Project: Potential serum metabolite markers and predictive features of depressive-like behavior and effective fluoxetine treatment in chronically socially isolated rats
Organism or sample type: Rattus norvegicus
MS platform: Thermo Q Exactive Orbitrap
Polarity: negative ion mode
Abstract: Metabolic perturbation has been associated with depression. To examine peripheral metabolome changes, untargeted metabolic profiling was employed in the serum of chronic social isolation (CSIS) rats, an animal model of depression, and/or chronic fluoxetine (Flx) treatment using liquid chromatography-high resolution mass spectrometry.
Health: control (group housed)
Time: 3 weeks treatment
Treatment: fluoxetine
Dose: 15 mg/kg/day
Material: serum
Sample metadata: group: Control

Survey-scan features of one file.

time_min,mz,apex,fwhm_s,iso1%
12.16,194.104,1.3e4,103,-
12.16,128.073,1.2e4,66,-
12.16,89.006,1.2e4,30,-
12.22,145.099,4.5e5,13,-
12.22,75.009,4.5e5,63,-
12.22,148.063,4.5e5,10,-
12.22,189.014,3.2e5,16,-
12.22,240.010,3.1e5,13,-
12.22,284.099,2.2e5,13,-
12.22,176.031,1.8e5,13,-
12.22,72.009,1.7e5,13,-
12.22,199.970,1.3e5,10,-
12.22,161.995,9.3e4,13,-
12.22,77.029,8.8e4,13,-
12.22,133.015,8.7e4,13,-
12.22,216.024,6.7e4,10,-
12.22,96.010,6.4e4,116,-
12.22,95.026,5.5e4,16,-
12.22,171.078,5.0e4,10,-
12.22,73.030,4.9e4,145,-
12.22,315.129,3.9e4,13,-
12.22,176.021,3.2e4,36,-
12.22,135.972,3.1e4,106,-
12.22,217.083,2.2e4,20,-
12.22,181.073,2.1e4,20,-
12.22,166.015,1.9e4,129,-
12.22,159.031,1.7e4,139,-
12.22,178.045,1.7e4,43,-
12.22,160.062,1.3e4,23,-
12.22,147.050,1.2e4,30,-
12.22,217.047,9.9e3,13,-
12.27,275.087,4.1e4,13,-
12.27,116.037,4.1e4,688,-
12.27,104.045,3.5e4,765,-
12.27,250.093,3.0e4,20,-
12.27,141.021,2.1e4,139,-
12.27,378.241,1.9e4,69,-
12.27,99.927,1.6e4,20,-
12.27,135.034,1.6e4,23,-
12.27,130.959,1.2e4,73,-
12.27,303.233,1.1e4,16,-
12.33,129.057,3.4e5,49,2
12.33,86.000,2.2e5,33,-
12.33,247.094,1.4e5,10,-
12.33,200.018,8.3e4,13,-
12.33,205.029,3.0e4,13,-
12.33,115.005,2.7e4,26,-
12.33,443.973,2.0e4,20,-
12.38,201.039,3.9e5,23,8
12.38,61.988,2.4e5,10,-
12.38,132.869,1.8e5,13,-
12.38,128.961,1.2e5,148,-
12.38,222.000,6.0e4,23,-
12.38,219.099,3.4e4,13,-
12.38,150.999,3.0e4,234,-
12.38,227.011,2.8e4,10,-
12.38,127.004,9.4e3,63,-
12.44,89.022,3.5e5,30,-
12.44,129.977,1.1e5,23,-
12.44,384.935,3.3e4,20,-
12.44,205.036,2.0e4,83,-
12.44,307.065,1.7e4,76,-
12.44,428.961,1.7e4,13,-
12.44,229.046,1.3e4,13,-
12.44,238.950,1.2e4,20,-
12.44,197.964,7.9e3,13,-
12.49,162.078,1.6e5,13,-
12.49,307.115,7.3e4,30,18
12.49,360.974,2.7e4,20,-
12.49,308.099,2.4e4,43,-
12.49,452.923,2.3e4,17,-
12.49,230.065,2.0e4,30,-
12.49,148.920,1.4e4,122,-
12.49,496.949,1.2e4,17,-
12.49,375.102,1.1e4,17,-
12.49,233.028,1.0e4,17,-
12.49,564.331,1.0e4,17,-
12.49,68.014,9.8e3,50,-
12.49,160.023,6.9e3,13,-
12.55,174.003,3.7e5,27,-
12.55,269.088,2.1e5,27,9
12.55,227.104,1.4e5,27,12
12.55,235.926,1.2e5,13,-
12.55,300.193,4.4e4,36,-
12.55,92.929,2.2e4,20,-
12.55,148.981,1.3e4,20,-
12.55,180.924,9.7e3,13,-
12.55,404.119,9.7e3,13,-
12.55,293.049,8.2e3,93,-
12.55,250.018,8.0e3,13,-
12.60,146.967,1.3e5,23,-
12.60,281.107,3.4e4,17,-
12.60,261.059,1.1e4,17,-
12.60,172.987,8.2e3,158,-
12.66,225.050,3.0e5,13,-
12.66,141.068,1.3e5,13,-
12.66,66.010,8.2e4,237,-
12.66,400.112,4.9e4,17,-
12.66,293.036,4.9e4,10,-
12.66,129.040,2.3e4,13,-
